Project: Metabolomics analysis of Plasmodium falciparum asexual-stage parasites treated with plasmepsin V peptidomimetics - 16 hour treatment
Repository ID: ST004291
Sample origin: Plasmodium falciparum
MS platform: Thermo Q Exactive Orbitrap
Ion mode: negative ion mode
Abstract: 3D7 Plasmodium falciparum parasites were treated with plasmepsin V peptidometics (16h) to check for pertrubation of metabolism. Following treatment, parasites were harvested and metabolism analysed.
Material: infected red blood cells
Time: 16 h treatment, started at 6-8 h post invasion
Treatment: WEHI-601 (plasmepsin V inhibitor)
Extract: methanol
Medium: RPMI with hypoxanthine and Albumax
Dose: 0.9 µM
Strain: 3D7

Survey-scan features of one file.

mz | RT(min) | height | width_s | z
208.062 | 4.33 | 2.7e6 | 10 | 1
668.340 | 4.33 | 3.3e5 | 16 | 1
584.357 | 4.34 | 2.6e6 | 18 | -
582.342 | 4.34 | 1.0e6 | 17 | 1
500.278 | 4.34 | 8.1e5 | 15 | 1
224.093 | 4.36 | 1.3e6 | 10 | 1
486.344 | 4.36 | 3.7e5 | 17 | 1
164.072 | 4.36 | 3.6e5 | 9 | -
478.294 | 4.37 | 8.9e5 | 16 | 1
585.361 | 4.39 | 7.6e5 | 19 | -
284.114 | 4.39 | 5.7e5 | 11 | 1
640.309 | 4.39 | 3.3e5 | 15 | 1
476.278 | 4.39 | 3.3e5 | 14 | 1
556.326 | 4.41 | 2.7e6 | 16 | 1
391.285 | 4.41 | 6.2e5 | 11 | 1
580.326 | 4.41 | 4.9e5 | 15 | 1
460.328 | 4.41 | 3.7e5 | 14 | 1
155.108 | 4.42 | 3.5e5 | 15 | -
313.120 | 4.48 | 4.7e6 | 8 | 1
452.280 | 4.48 | 9.7e5 | 15 | 1
335.102 | 4.48 | 4.4e5 | 8 | 1
129.092 | 4.50 | 1.7e6 | 7 | 1
255.114 | 4.50 | 8.0e5 | 9 | 1
268.083 | 4.50 | 5.2e5 | 7 | 1
331.130 | 4.50 | 4.4e5 | 10 | 1
187.134 | 4.58 | 3.9e5 | 6 | -
713.476 | 4.61 | 1.5e6 | 19 | 1
237.125 | 4.61 | 7.6e5 | 8 | 1
178.051 | 4.62 | 3.7e6 | 6 | 1
677.499 | 4.62 | 3.0e6 | 7 | 1
739.500 | 4.62 | 2.7e6 | 8 | 1
254.103 | 4.62 | 1.1e6 | 6 | -
134.061 | 4.62 | 8.6e5 | 6 | 1
761.482 | 4.62 | 3.4e5 | 6 | -
699.483 | 4.62 | 3.2e5 | 7 | 1
513.329 | 4.64 | 1.6e7 | 5 | 1
487.306 | 4.64 | 6.2e6 | 5 | 1
115.076 | 4.64 | 3.9e6 | 4 | 1
238.072 | 4.64 | 2.1e6 | 5 | 1
240.088 | 4.64 | 1.4e6 | 5 | 1
473.311 | 4.64 | 1.1e6 | 5 | 1
112.986 | 4.64 | 4.0e5 | 35 | -
495.292 | 4.64 | 3.6e5 | 5 | -
136.040 | 4.64 | 3.5e5 | 7 | -
407.280 | 4.64 | 3.1e5 | 6 | -
196.062 | 4.64 | 2.9e5 | 6 | -
451.329 | 4.65 | 2.7e7 | 5 | 1
371.219 | 4.65 | 1.1e6 | 4 | 1
233.103 | 4.65 | 1.1e6 | 4 | -
391.151 | 4.65 | 9.9e5 | 3 | 1
180.067 | 4.65 | 5.5e5 | 4 | -
317.114 | 4.65 | 4.9e5 | 4 | -
210.077 | 4.65 | 4.7e5 | 5 | -
152.072 | 4.65 | 4.7e5 | 10 | -
185.106 | 4.65 | 4.2e5 | 4 | -
528.267 | 4.65 | 4.0e5 | 4 | -
306.076 | 4.65 | 3.7e5 | 4 | -
535.311 | 4.65 | 3.6e5 | 5 | -
101.061 | 4.65 | 3.6e5 | 5 | -
225.161 | 4.67 | 1.2e7 | 10 | 1
246.942 | 4.70 | 5.1e5 | 129 | -
145.984 | 4.73 | 6.5e5 | 146 | -
267.114 | 4.73 | 5.0e5 | 56 | 1
230.936 | 4.73 | 3.9e5 | 97 | -
116.929 | 4.73 | 2.9e5 | 173 | -
166.957 | 4.74 | 6.2e6 | 182 | -
228.956 | 4.74 | 4.3e5 | 137 | -
190.944 | 4.74 | 3.8e5 | 118 | -
162.960 | 4.81 | 6.2e6 | 88 | -
268.924 | 4.81 | 1.9e6 | 89 | -
164.035 | 4.81 | 3.4e5 | 60 | -
165.019 | 4.82 | 4.2e5 | 33 | -
229.935 | 4.84 | 6.6e5 | 126 | -
312.914 | 4.87 | 4.6e6 | 158 | -
228.932 | 4.92 | 2.3e7 | 142 | -
334.896 | 4.92 | 9.6e6 | 158 | -
207.953 | 4.92 | 3.1e5 | 120 | -
356.904 | 4.95 | 8.5e5 | 120 | -
272.922 | 4.98 | 2.1e6 | 129 | -
335.900 | 4.98 | 4.2e5 | 123 | -
188.939 | 4.99 | 2.6e7 | 190 | 1
122.968 | 4.99 | 1.6e7 | 142 | 1
378.886 | 4.99 | 1.3e6 | 141 | -
546.823 | 4.99 | 6.9e5 | 177 | -
440.887 | 4.99 | 6.8e5 | 132 | -
294.904 | 5.01 | 1.2e7 | 158 | 1
336.899 | 5.01 | 3.2e5 | 173 | -
400.868 | 5.03 | 8.7e6 | 176 | 1
484.850 | 5.03 | 1.1e6 | 177 | -
506.832 | 5.06 | 2.0e6 | 178 | -
96.988 | 5.07 | 5.3e5 | 111 | -
462.868 | 5.14 | 3.4e5 | 165 | -
296.908 | 5.14 | 2.8e5 | 82 | -
250.940 | 5.23 | 3.6e5 | 121 | -
100.986 | 5.44 | 1.0e7 | 83 | -
440.860 | 5.44 | 2.6e6 | 177 | 1
771.745 | 5.56 | 3.9e5 | 138 | -
389.877 | 5.84 | 3.3e5 | 106 | -
176.976 | 5.93 | 3.2e5 | 65 | -
348.388 | 5.98 | 3.2e5 | 176 | -
1014.674 | 6.09 | 3.2e5 | 114 | -
632.795 | 6.24 | 3.7e5 | 152 | -
121.030 | 6.27 | 6.9e5 | 43 | 1
115.001 | 6.32 | 4.8e5 | 109 | -
738.760 | 6.35 | 4.0e5 | 132 | -
877.705 | 6.35 | 3.0e5 | 131 | -
367.882 | 6.37 | 2.2e6 | 175 | -
685.778 | 6.40 | 4.7e5 | 133 | -
612.798 | 6.49 | 2.0e6 | 175 | -
559.815 | 6.49 | 5.2e5 | 137 | 1
824.727 | 6.51 | 1.6e6 | 173 | -
930.692 | 6.51 | 8.6e5 | 172 | 1
1036.656 | 6.62 | 3.1e5 | 143 | -
908.709 | 6.62 | 2.9e5 | 155 | -
791.743 | 6.64 | 3.1e5 | 136 | -
718.762 | 6.69 | 7.8e5 | 150 | -
579.812 | 6.84 | 5.2e5 | 152 | -
665.779 | 6.89 | 5.2e5 | 134 | -
314.900 | 7.11 | 3.3e5 | 176 | -
347.886 | 7.16 | 3.0e6 | 176 | -
177.092 | 7.48 | 3.8e5 | 272 | -
116.935 | 7.48 | 3.1e5 | 30 | -
109.004 | 7.51 | 6.3e5 | 135 | -
151.015 | 7.51 | 3.1e5 | 126 | -
311.169 | 7.53 | 4.2e5 | 29 | -
293.176 | 7.54 | 1.2e6 | 34 | 1
154.087 | 7.54 | 9.4e5 | 10 | 1
875.687 | 7.56 | 7.2e5 | 143 | 1
221.082 | 7.56 | 6.0e5 | 24 | 1
114.936 | 7.56 | 5.4e5 | 30 | -
325.184 | 7.56 | 3.1e5 | 53 | -
193.051 | 7.59 | 2.3e6 | 7 | -
248.080 | 7.59 | 2.1e6 | 7 | 2
143.108 | 7.59 | 1.8e6 | 25 | -
556.327 | 7.59 | 1.1e6 | 6 | 1
149.995 | 7.59 | 9.9e5 | 93 | 1
91.022 | 7.59 | 8.5e5 | 7 | -
183.103 | 7.59 | 4.5e5 | 5 | -
110.025 | 7.59 | 4.2e5 | 5 | -
227.093 | 7.59 | 4.0e5 | 5 | -
500.278 | 7.59 | 3.9e5 | 6 | -
385.234 | 7.59 | 3.7e5 | 6 | -
313.120 | 7.60 | 3.5e6 | 5 | 1
237.125 | 7.60 | 2.4e6 | 9 | 1
115.076 | 7.60 | 1.8e6 | 5 | -
391.286 | 7.60 | 1.6e6 | 5 | 1
241.072 | 7.60 | 1.3e6 | 5 | -
171.066 | 7.60 | 1.1e6 | 4 | -
342.141 | 7.60 | 1.0e6 | 5 | 2
478.294 | 7.60 | 1.0e6 | 6 | -
584.357 | 7.60 | 7.4e5 | 8 | -
157.087 | 7.60 | 5.0e5 | 4 | -
171.103 | 7.60 | 4.7e5 | 8 | -
240.088 | 7.60 | 4.5e5 | 5 | -
597.312 | 7.60 | 4.4e5 | 5 | -
227.129 | 7.60 | 4.1e5 | 6 | -
599.321 | 7.60 | 4.1e5 | 3 | -
131.071 | 7.60 | 3.6e5 | 5 | -
203.093 | 7.60 | 3.3e5 | 4 | -
185.082 | 7.60 | 3.1e5 | 7 | -
338.245 | 7.60 | 3.0e5 | 5 | -
225.161 | 7.62 | 1.4e8 | 4 | 1
451.329 | 7.62 | 1.1e8 | 5 | 1
513.329 | 7.62 | 7.1e7 | 5 | 1
677.499 | 7.62 | 3.9e7 | 4 | 1
739.499 | 7.62 | 3.5e7 | 4 | 1
353.049 | 7.62 | 3.2e7 | 4 | 1
473.311 | 7.62 | 8.3e6 | 5 | 1
761.482 | 7.62 | 5.1e6 | 4 | 1
527.345 | 7.62 | 4.4e6 | 5 | 1
699.480 | 7.62 | 4.0e6 | 4 | 1
667.423 | 7.62 | 3.7e6 | 4 | 2
535.311 | 7.62 | 3.6e6 | 5 | 1
101.061 | 7.62 | 3.5e6 | 4 | -
233.103 | 7.62 | 3.4e6 | 4 | -
487.306 | 7.62 | 2.9e6 | 5 | 1
495.292 | 7.62 | 2.5e6 | 5 | 1
753.516 | 7.62 | 1.9e6 | 4 | 1
783.464 | 7.62 | 1.6e6 | 4 | 1
557.294 | 7.62 | 1.5e6 | 5 | 1
452.279 | 7.62 | 1.2e6 | 5 | 1
238.072 | 7.62 | 9.8e5 | 4 | -
352.065 | 7.62 | 9.5e5 | 3 | -
157.051 | 7.62 | 9.4e5 | 6 | -
845.466 | 7.62 | 9.0e5 | 5 | 1
579.276 | 7.62 | 8.5e5 | 5 | 1
619.296 | 7.62 | 8.2e5 | 5 | 1
517.274 | 7.62 | 6.6e5 | 5 | 1
176.021 | 7.62 | 6.5e5 | 3 | -
666.416 | 7.62 | 6.5e5 | 4 | 2
316.130 | 7.62 | 6.3e5 | 3 | -
180.067 | 7.62 | 6.0e5 | 4 | -
823.482 | 7.62 | 5.9e5 | 4 | -
653.408 | 7.62 | 5.5e5 | 3 | -
145.087 | 7.62 | 4.6e5 | 5 | -
867.446 | 7.62 | 4.5e5 | 4 | -
187.098 | 7.62 | 4.4e5 | 4 | -
524.299 | 7.62 | 4.3e5 | 5 | -
721.464 | 7.62 | 4.2e5 | 5 | -
159.103 | 7.62 | 4.2e5 | 4 | -
